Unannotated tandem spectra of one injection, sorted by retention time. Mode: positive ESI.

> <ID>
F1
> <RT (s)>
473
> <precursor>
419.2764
         m/e    intensity
    171.0626          1.7
    272.8884          2.9
    293.1396          3.6
    333.1638          2.7
    351.8800          3.7
    362.0053          2.2
    370.8729          1.6
    377.8509          2.2
    398.1805          1.5
    398.9142          3.4
    400.1877          2.3
    406.3737          2.0
    419.2753        100.0

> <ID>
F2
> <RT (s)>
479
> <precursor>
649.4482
         m/e    intensity
    276.1434          3.9
    496.2552          4.0
    530.7258          2.9
    575.7470          4.1
    645.7819          2.7
    647.8652          3.2
    649.4495        100.0

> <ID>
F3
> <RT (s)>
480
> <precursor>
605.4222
         m/e    intensity
    143.0539          3.8
    290.9982          3.9
    328.2305          3.0
    395.8565          2.1
    398.8553          3.0
    484.2404          3.5
    500.2783          3.1
    540.9448          3.0
    546.2119          3.1
    555.9360          3.4
    566.8029          2.0
    605.4249        100.0

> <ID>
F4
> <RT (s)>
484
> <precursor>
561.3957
         m/e    intensity
    295.2024          3.0
    302.8433          2.8
    352.8617          2.9
    387.2009          2.9
    416.1349          4.5
    420.0026          3.5
    447.2562          2.8
    486.7372          2.9
    495.1532          2.8
    497.1569          3.2
    512.4402          2.8
    540.9901          2.9
    559.8176          3.4
    561.3961        100.0

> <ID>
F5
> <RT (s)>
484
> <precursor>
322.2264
         m/e    intensity
     71.0440         66.3
    131.0002         73.5
    184.0677         91.9
    195.8744         60.2
    223.0501        100.0
    252.9028         65.3
    262.9218         68.4
    263.9224         61.2
    282.9062         60.2
    284.1754         66.3
    290.8998         61.2
    299.9025         63.3
    308.9089         63.3
    309.8919         63.3

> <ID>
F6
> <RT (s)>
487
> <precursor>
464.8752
         m/e    intensity
    285.8749          9.3
    294.3180         21.0
    312.3199          8.6
    320.8258          9.3
    359.8652          9.0
    368.8783         10.1
    370.8758          8.8
    390.8535          9.0
    408.8424          8.3
    417.1653          8.6
    436.1358          9.1
    442.1535          9.4
    446.8596          9.8
    463.3051        100.0

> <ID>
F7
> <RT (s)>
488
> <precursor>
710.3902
         m/e    intensity
    211.1260          5.6
    515.8001          5.1
    626.7504          6.8
    707.3847          3.2
    708.3848          5.3
    710.3905        100.0

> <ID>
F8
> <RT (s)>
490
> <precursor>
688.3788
         m/e    intensity
    155.0725          3.4
    272.1510          2.9
    420.8228          3.3
    426.8369          3.2
    461.6876          3.3
    486.2758          5.5
    595.3298          5.0
    612.7452          3.2
    650.7591          4.3
    685.3637          7.8
    685.8793          5.7
    686.3676          5.0
    686.8698          3.3
    688.3778        100.0

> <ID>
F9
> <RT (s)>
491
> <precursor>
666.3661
         m/e    intensity
    214.1101          7.6
    273.1386          5.3
    353.6960          5.4
    397.7125          5.1
    442.2329          5.1
    561.7375          5.3
    614.3262          3.7
    641.3729          5.6
    660.6028          5.4
    663.3571          4.4
    663.4547          5.3
    663.8696          9.1
    664.8553          4.6
    666.3641        100.0

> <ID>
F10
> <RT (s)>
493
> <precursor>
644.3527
         m/e    intensity
    105.0693          5.6
    170.0867          3.2
    243.1637          3.6
    361.1726          3.7
    428.2173          3.8
    448.8057          3.9
    466.8734          3.0
    517.4544          5.4
    602.7732          5.0
    625.4317          4.1
    641.3386          6.9
    642.3486          3.6
    642.8466          3.5
    644.3507        100.0

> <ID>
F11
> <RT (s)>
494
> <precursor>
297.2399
         m/e    intensity
    140.9167         10.7
    158.9262         15.0
    170.9226          5.3
    176.9335          5.9
    194.9103          8.0
    212.9193          8.7
    214.9158          7.4
    230.9304          6.2
    248.9356          9.1
    249.9020          5.9
    266.9588          5.3
    269.9216          7.0
    278.9082          5.9
    297.2395        100.0

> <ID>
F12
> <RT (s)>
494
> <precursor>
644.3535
         m/e    intensity
    214.1200          6.7
    317.1640          7.5
    419.2105          5.4
    441.2291         10.1
    454.0914          7.6
    540.3265          6.2
    549.3080          6.4
    550.6122          7.6
    608.0722          7.4
    641.3503          7.9
    641.8401         12.8
    642.3419         13.8
    644.3522        100.0

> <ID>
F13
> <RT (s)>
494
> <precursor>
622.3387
         m/e    intensity
    105.0727          5.8
    334.8602          6.4
    354.1781          6.8
    375.7003          6.3
    405.2118          5.3
    413.1981          5.0
    428.8431          5.5
    446.8583          5.2
    523.7567          7.0
    563.7548          5.8
    619.3264         12.9
    619.8417          9.4
    620.3370         16.6
    622.3394        100.0

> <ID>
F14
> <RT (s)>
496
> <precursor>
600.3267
         m/e    intensity
    105.0643          8.0
    233.0726          6.4
    263.1638          7.4
    287.1445          6.6
    369.3752          7.5
    375.1922          7.5
    504.1191          7.5
    552.2688          7.2
    578.8755          7.5
    580.9061          7.3
    597.3181          7.2
    597.8097          6.8
    598.8124          6.1
    600.3249        100.0

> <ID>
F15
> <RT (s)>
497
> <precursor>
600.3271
         m/e    intensity
    105.0670         16.1
    119.0864          5.4
    214.1244          4.9
    270.3159          4.8
    271.1487          5.8
    287.1417          6.2
    297.2440          4.7
    303.1420          4.7
    375.1978          4.4
    479.2452          4.8
    597.3210          8.6
    597.8207          4.5
    598.3184          9.1
    600.3262        100.0

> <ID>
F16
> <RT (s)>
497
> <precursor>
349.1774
         m/e    intensity
    194.1095          7.9
    267.9180          6.9
    282.8898          7.2
    283.9276          6.5
    285.8813          7.3
    292.8770          7.6
    300.9182          4.6
    311.8676          4.9
    317.8935          7.1
    320.8858          4.9
    327.8738          6.5
    329.8774          6.1
    331.8841         10.1
    349.1776        100.0

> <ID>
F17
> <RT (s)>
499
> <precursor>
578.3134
         m/e    intensity
    105.0712         14.9
    184.1063          7.1
    271.1575          4.8
    287.1459          6.5
    331.1711          4.9
    353.1815          5.7
    353.6787          6.4
    369.2707          8.2
    428.2167          8.8
    435.2198          5.7
    575.3079         10.0
    575.4158          4.7
    575.8012         11.8
    578.3160        100.0

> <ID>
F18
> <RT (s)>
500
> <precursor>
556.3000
         m/e    intensity
    193.0600          9.2
    273.9180          7.9
    331.1759          7.2
    428.2103         10.4
    439.2227          7.3
    479.2361          7.3
    504.6693          7.1
    518.5909          7.4
    549.8461          6.6
    553.2866          6.8
    553.7836         10.6
    554.2809          8.7
    554.7867          7.8
    556.3032        100.0

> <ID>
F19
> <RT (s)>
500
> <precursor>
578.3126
         m/e    intensity
    464.8167          7.7
    525.4062          8.0
    526.2955         12.0
    534.7811          5.4
    544.7936          9.4
    559.8235          7.8
    575.3043         11.5
    575.4297          7.5
    575.7922         10.1
    576.3158         12.0
    576.4238          5.9
    578.3140        100.0

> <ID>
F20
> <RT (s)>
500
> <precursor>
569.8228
         m/e    intensity
    388.2080          5.0
    405.2273          5.5
    411.7418          5.6
    439.7602          5.3
    494.8161          5.4
    496.7692          6.9
    502.2910          8.4
    504.3075          5.3
    553.8227          5.5
    566.8160         49.8
    567.3188         47.1
    567.8170         41.3
    568.3117          9.8
    569.8262        100.0

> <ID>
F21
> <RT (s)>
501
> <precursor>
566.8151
         m/e    intensity
    359.2038          4.2
    372.7162          4.1
    403.2401          9.9
    403.7394          6.3
    434.2232          3.9
    459.2469          4.1
    460.7501          6.3
    496.2699          4.4
    496.7851          4.6
    508.2885          3.8
    552.8099          4.9
    553.3134          4.5
    564.8015          4.7
    566.8129        100.0

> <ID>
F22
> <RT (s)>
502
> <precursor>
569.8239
         m/e    intensity
    130.0633         10.8
    408.2346          4.2
    459.7724          5.4
    496.2753          5.3
    502.2838          5.5
    503.2776          6.3
    517.7841          3.7
    552.8141          8.8
    553.3156          6.8
    566.8160        100.0
    567.3153         89.1
    567.8159         47.7
    568.3206         20.2
    569.8241         55.5

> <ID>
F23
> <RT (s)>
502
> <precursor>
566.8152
         m/e    intensity
    403.2361          3.0
    417.2430          3.7
    446.7355          5.5
    451.7322          3.5
    459.7803          4.2
    496.2805          3.5
    501.2777          4.0
    502.2866          7.0
    503.2858          4.6
    503.7835          3.4
    542.7601          3.5
    552.8154          6.8
    553.3168          5.5
    566.8134        100.0

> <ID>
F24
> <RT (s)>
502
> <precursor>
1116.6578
         m/e    intensity
    566.8052          3.3
    567.3069          2.0
   1116.6549        100.0

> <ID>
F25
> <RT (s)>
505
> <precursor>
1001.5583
         m/e    intensity
    259.1118          3.6
    287.1458          5.0
    331.1812          2.9
    873.8522          3.7
    875.6049          3.8
    879.3279          5.0
    997.4675          2.7
   1001.5577        100.0

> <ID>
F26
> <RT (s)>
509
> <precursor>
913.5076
         m/e    intensity
    170.0910          5.1
    184.1104          2.3
    199.0914          5.3
    200.1050          4.7
    214.1128          6.8
    243.1188          2.4
    303.1384          2.4
    315.1853          3.1
    375.2119          3.3
    380.2993          3.0
    479.2505          4.5
    803.8629          3.2
    913.5078        100.0

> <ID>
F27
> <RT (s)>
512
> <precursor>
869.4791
         m/e    intensity
    230.1155          4.1
    243.1211          5.2
    262.1199          5.8
    288.1453          6.1
    366.6631          6.4
    419.2423          3.8
    450.8050          7.3
    599.7403          5.7
    690.7580          7.2
    715.0471          5.6
    762.6786          5.1
    833.5991          7.0
    864.6528          5.6
    869.4824        100.0

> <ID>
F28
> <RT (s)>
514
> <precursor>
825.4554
         m/e    intensity
    139.0681          5.1
    184.0728         10.6
    184.1297          6.1
    199.0874          6.6
    215.0916          5.3
    230.1165          9.6
    244.1297          5.0
    287.1468          8.8
    303.1350          5.4
    319.1352          6.1
    331.1757          4.5
    393.2386          6.3
    518.8026          6.1
    825.4508        100.0

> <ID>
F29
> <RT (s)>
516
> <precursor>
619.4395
         m/e    intensity
    282.0740          4.7
    417.3049          3.4
    428.8506          2.9
    444.1326          3.9
    446.8580          3.7
    451.8226          4.0
    467.2086          3.1
    523.8292          4.8
    619.4380        100.0

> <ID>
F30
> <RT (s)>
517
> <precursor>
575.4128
         m/e    intensity
    164.0038          9.8
    333.1560          9.1
    401.0188          8.3
    404.8430          8.3
    478.8162          8.6
    480.4363          8.2
    489.1321          9.6
    573.8179         12.4
    575.4124        100.0

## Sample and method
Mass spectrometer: maXis
Study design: Subgingival and supragingival biofilms from adults with chronic periodontitis were sampled before and after a sodium hypochlorite or water rinse. Metabolite profiles were measured by LC-MS/MS and related to pocket depth and treatment over three visits.
Preparation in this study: Tooth scrapings extracted with 2:1:1 methanol-acetonitrile-water, sonicated, dried, redissolved in 80% methanol; UPLC Kinetex C18, maXis Q-TOF, positive ESI, m/z 50-2000, data-dependent MS/MS.
Sample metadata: time: day 14 (visit 2); clinical group: chronic periodontitis; method: C18 reversed-phase UPLC, maXis Q-TOF, positive ESI
Dataset: Periodontitis
Repository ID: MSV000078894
